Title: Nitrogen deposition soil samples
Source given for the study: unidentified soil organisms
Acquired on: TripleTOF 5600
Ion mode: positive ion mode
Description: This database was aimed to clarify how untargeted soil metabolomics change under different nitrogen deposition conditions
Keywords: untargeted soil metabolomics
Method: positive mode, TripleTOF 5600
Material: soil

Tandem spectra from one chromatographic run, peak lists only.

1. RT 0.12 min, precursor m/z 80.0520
mz_array = np.array([41.0304,50.0204,51.0279,52.0235,52.0388,53.0110,53.0435,75.0122,78.0387,80.0539])
intensity_array = np.array([1,7,11,2,1,1,21,1,13,100])

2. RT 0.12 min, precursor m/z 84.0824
mz_array = np.array([41.0418,42.0374,43.0622,53.0063])
intensity_array = np.array([12,100,24,11])

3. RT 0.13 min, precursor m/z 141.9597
mz_array = np.array([42.0477,55.9388,56.9477,71.9352,72.9438,97.9734,100.9360])
intensity_array = np.array([4,19,100,17,47,48,39])

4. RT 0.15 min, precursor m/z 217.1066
mz_array = np.array([43.0575,46.0702,55.0574,69.0768,71.0556,71.0893,73.0700,83.0549,84.9661,89.0637,111.0502,111.1211,155.0758,155.1208])
intensity_array = np.array([16,6,8,53,7,5,7,49,9,27,17,9,100,10])

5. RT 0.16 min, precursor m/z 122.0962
mz_array = np.array([53.0416,65.0412,77.0453,79.0611,91.0591,94.0718,106.0713,107.0788])
intensity_array = np.array([4,16,49,58,9,9,100,78])

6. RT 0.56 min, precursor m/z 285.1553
mz_array = np.array([84.9582,108.9623,109.9621,109.9691,124.9388,138.9723,139.9766,150.9431,155.9781,164.9247,170.9482,182.9584,182.9658,183.9634,184.9591,201.9768,210.9225,221.1405,238.9103])
intensity_array = np.array([9,31,27,6,13,11,39,4,15,6,15,19,6,100,10,40,7,5,25])

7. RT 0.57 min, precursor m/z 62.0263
mz_array = np.array([40.0201,40.9896,42.0374,49.9888,50.9906,60.5112])
intensity_array = np.array([5,22,19,100,8,5])

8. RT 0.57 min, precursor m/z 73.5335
mz_array = np.array([40.9907,46.5117,49.9901,50.9907,53.0203,55.5147,60.5132,62.0243,67.0225])
intensity_array = np.array([5,7,100,8,3,4,11,7,10])

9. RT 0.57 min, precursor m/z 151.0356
mz_array = np.array([66.0212,68.9837,82.0143,96.9900,110.0086])
intensity_array = np.array([19,100,4,3,35])

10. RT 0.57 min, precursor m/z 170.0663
mz_array = np.array([66.0216,67.0234,68.9833,69.9834,82.0138,83.0146,86.9931,87.9577,110.0102,111.0111,111.0244,129.0372])
intensity_array = np.array([31,11,100,10,4,5,39,4,17,15,3,4])

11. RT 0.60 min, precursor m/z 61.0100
mz_array = np.array([40.4947,40.5009,41.0285,43.0199,43.0277,43.9549,43.9597,50.9902,51.9884,54.4978,55.9610,56.9641])
intensity_array = np.array([100,31,6,81,13,39,26,67,21,40,22,63])

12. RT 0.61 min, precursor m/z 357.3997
mz_array = np.array([84.9599,96.9271,140.9184,158.9332,170.9300,198.9410,200.9387,214.9174,344.8744])
intensity_array = np.array([17,3,46,9,18,19,10,100,17])

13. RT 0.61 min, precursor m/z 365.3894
mz_array = np.array([84.9602,140.9173,158.9269,170.9280,186.9255,214.9177,344.8801,362.8850])
intensity_array = np.array([11,36,9,22,3,100,17,3])

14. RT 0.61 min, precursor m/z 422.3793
mz_array = np.array([84.9593,140.9161,158.9286,170.9298,198.9403,214.9163,216.9173,344.8694,344.8881])
intensity_array = np.array([8,26,4,14,11,100,4,25,7])

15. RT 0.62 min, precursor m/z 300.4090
mz_array = np.array([84.9597,96.9263,140.9152,170.9273,186.9188,198.9356,214.9155,218.9045,232.9228])
intensity_array = np.array([54,13,100,37,13,30,62,5,11])

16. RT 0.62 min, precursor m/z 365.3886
mz_array = np.array([84.9593,140.9184,170.9285,186.9183,203.0577,214.9192,215.9253,344.8769])
intensity_array = np.array([18,54,36,7,6,100,6,11])

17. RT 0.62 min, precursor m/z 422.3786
mz_array = np.array([84.9601,140.9165,158.9339,170.9263,170.9360,186.9314,198.9403,214.9179,215.9215,344.8625,344.8851])
intensity_array = np.array([9,23,4,7,5,3,5,100,14,4,9])

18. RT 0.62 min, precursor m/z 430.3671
mz_array = np.array([84.9621,140.9161,158.9388,170.9276,214.9190,216.9091,282.8978,344.8628,344.8794])
intensity_array = np.array([11,16,6,36,100,5,4,9,29])

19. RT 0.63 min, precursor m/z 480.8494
mz_array = np.array([82.9825,84.9614,90.9755,98.9736,98.9806,110.9756,112.9918,128.9914,140.9140,166.9952,171.0009,182.9968,208.9426,212.9889,214.9204,218.9066,282.8969,282.9138,301.1399,315.0335,344.8864,350.8889,412.8715,435.0703])
intensity_array = np.array([11,25,53,31,8,7,20,5,5,43,16,17,6,21,100,12,10,70,7,15,61,39,21,39])

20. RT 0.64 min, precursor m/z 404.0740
mz_array = np.array([98.9751,104.9731,110.9761,119.9827,128.9852,134.9852,140.9855,143.9902,149.9890,155.9935,158.9951,164.9991,167.9997,170.9970,173.9996,180.0001,182.9964,185.9963,189.0055,189.0174,195.0033,196.9397,201.0064,210.0111,219.0194,231.0163,240.0205,249.0293,261.0259,261.0776,270.0334,291.0374,300.0405,321.0479,381.0676])
intensity_array = np.array([37,7,6,4,8,36,8,7,81,11,19,13,6,19,5,100,4,5,4,5,16,7,32,37,6,24,62,22,8,4,48,54,11,13,42])

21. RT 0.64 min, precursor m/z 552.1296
mz_array = np.array([98.9735,110.9744,134.9862,140.9888,146.9852,149.9908,155.9878,158.9936,164.9975,170.9978,180.0016,182.9960,186.0019,189.0051,201.0079,210.0096,216.0177,219.0125,231.0154,240.0217,246.0172,249.0226,255.0193,261.0257,270.0315,291.0359,300.0468,321.0498,381.0687,462.1028,552.1257])
intensity_array = np.array([10,6,8,3,5,35,4,3,8,10,70,11,7,3,24,34,5,4,23,44,3,7,3,4,33,69,15,29,90,7,100])

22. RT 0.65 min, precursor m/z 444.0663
mz_array = np.array([98.9754,110.9746,124.9897,140.9852,143.0004,152.9880,158.9951,170.9962,182.9957,201.0071,219.0184,231.0180,243.0169,261.0273,264.0030,279.0341,282.0134,321.0467,381.0710,399.0784,444.0648])
intensity_array = np.array([42,9,7,10,8,3,47,22,43,28,4,4,50,66,4,2,23,19,27,3,100])

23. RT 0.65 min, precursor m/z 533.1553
mz_array = np.array([85.0289,97.0296,127.0401,145.0493,158.9964,170.9968,182.0332,182.9966,191.0383,200.0436,201.0051,219.0184,243.0183,261.0282,263.0579,272.0636,279.0402,281.0695,321.0513,362.0957,381.0694,441.0904,533.1533])
intensity_array = np.array([6,3,4,4,8,6,14,4,15,6,6,9,9,15,4,19,4,37,5,100,28,9,7])

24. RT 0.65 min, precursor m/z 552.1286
mz_array = np.array([69.0314,98.9767,128.9890,134.9825,140.9853,149.9898,158.9976,161.0266,164.9957,171.0009,180.0008,182.0290,185.9980,189.0054,191.0402,201.0090,210.0137,210.0322,219.0121,231.0164,240.0223,243.0161,249.0270,261.0282,261.0410,270.0325,276.0294,291.0367,300.0416,321.0453,362.0894,362.1074,365.1057,381.0689,444.0477,552.1284])
intensity_array = np.array([6,7,4,4,4,12,9,5,7,8,66,12,5,8,9,31,29,7,3,19,38,10,8,4,4,35,4,39,5,25,4,4,7,70,11,100])

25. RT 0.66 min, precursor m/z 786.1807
mz_array = np.array([243.0207,261.0296,282.0157,321.0508,365.1066,381.0695,441.0923,444.0666,723.1947,786.1785])
intensity_array = np.array([4,11,5,3,6,14,3,100,12,20])

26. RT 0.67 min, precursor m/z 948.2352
mz_array = np.array([365.1085,366.1107,423.0774,444.0646,444.1196,543.1133,606.1202,786.1533,948.2312])
intensity_array = np.array([14,5,3,13,3,4,100,3,6])

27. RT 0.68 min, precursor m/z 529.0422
mz_array = np.array([158.9970,183.9541,201.0056,203.0574,243.9742,261.0268,285.9843,285.9994,303.9939,346.0099,365.1051,444.0700,466.0417,529.0359])
intensity_array = np.array([4,21,3,12,14,5,6,4,6,12,100,10,48,5])

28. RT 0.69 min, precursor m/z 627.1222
mz_array = np.array([98.9750,205.0489,261.0288,282.0298,285.0005,342.0479,365.1182,444.0734,445.0621,505.0485,627.1246])
intensity_array = np.array([13,11,22,40,79,20,5,17,17,54,100])

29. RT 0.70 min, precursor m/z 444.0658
mz_array = np.array([84.9584,98.9754,110.9737,124.9896,140.9870,143.0033,152.9884,158.9960,170.9967,182.9969,194.9992,201.0076,219.0224,221.9964,231.0166,243.0179,261.0283,264.0030,282.0117,303.0399,321.0550,381.0710,381.0916,444.0651])
intensity_array = np.array([2,32,4,6,7,6,2,34,16,36,3,22,2,2,2,47,59,5,18,3,14,21,4,100])

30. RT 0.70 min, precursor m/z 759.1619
mz_array = np.array([158.9998,201.0033,231.0257,243.0180,261.0269,321.0514,365.1065,381.0669,417.0505,441.0935,723.1657,723.1948,723.2544,759.1628])
intensity_array = np.array([3,5,10,6,41,20,59,83,82,43,100,70,12,88])

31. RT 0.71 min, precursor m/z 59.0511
mz_array = np.array([41.0436,42.0146,43.0203,59.0493])
intensity_array = np.array([8,11,100,10])

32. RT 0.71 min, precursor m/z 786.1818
mz_array = np.array([261.0291,321.0490,365.0925,381.0704,444.0648,603.1415,723.1925,786.1833])
intensity_array = np.array([6,6,3,6,100,3,16,40])

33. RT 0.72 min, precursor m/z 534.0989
mz_array = np.array([158.9974,201.0122,243.0186,261.0185,282.0135,321.0440,362.1059,444.0647,471.1123])
intensity_array = np.array([6,6,13,26,12,5,21,100,10])

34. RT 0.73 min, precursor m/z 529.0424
mz_array = np.array([98.9756,112.9982,158.9899,183.9492,203.0530,243.0114,243.9767,261.0289,282.0266,285.9791,346.0073,365.1096,366.1135,406.0107,444.0528,466.0476,466.0658])
intensity_array = np.array([4,7,5,19,11,6,4,3,5,20,14,100,4,4,6,36,24])

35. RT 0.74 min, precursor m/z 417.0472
mz_array = np.array([98.9750,110.9822,140.9879,143.0006,152.9852,158.9959,159.0094,170.9962,177.0096,182.9968,201.0052,219.0166,243.0196,261.0238,321.0453,381.0666,381.0941,417.0425])
intensity_array = np.array([35,24,11,15,8,19,8,48,4,100,62,4,71,95,33,6,18,37])

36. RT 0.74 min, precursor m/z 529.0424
mz_array = np.array([183.9511,187.0376,192.9808,203.0449,243.9768,261.0247,303.9989,345.9973,365.1067,444.0564,444.0689,466.0177,466.0518])
intensity_array = np.array([18,8,6,10,19,15,16,10,100,4,12,20,54])

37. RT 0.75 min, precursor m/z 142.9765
mz_array = np.array([55.9587,56.9668,71.9527,101.9500])
intensity_array = np.array([33,6,62,100])

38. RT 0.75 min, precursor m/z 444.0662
mz_array = np.array([94.9814,98.9756,110.9752,124.9909,140.9856,143.0007,152.9882,158.9976,170.9993,182.9952,201.0077,212.9998,221.9926,231.0204,243.0187,261.0293,264.0048,282.0139,321.0514,381.0712,444.0658])
intensity_array = np.array([2,47,9,5,10,9,4,42,18,37,21,4,3,6,38,54,3,37,19,26,100])

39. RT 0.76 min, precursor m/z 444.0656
mz_array = np.array([98.9767,110.9777,112.9923,124.9922,140.9882,143.0036,152.9840,158.9961,170.9975,182.9976,201.0081,219.0165,243.0177,261.0277,263.9973,282.0134,303.0427,321.0490,381.0746,444.0658])
intensity_array = np.array([35,7,4,6,9,7,5,57,17,34,33,4,67,58,3,17,2,16,24,100])

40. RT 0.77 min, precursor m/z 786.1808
mz_array = np.array([243.0234,261.0275,381.0735,444.0637,723.1661,723.1971,786.1766])
intensity_array = np.array([4,7,13,100,6,11,26])
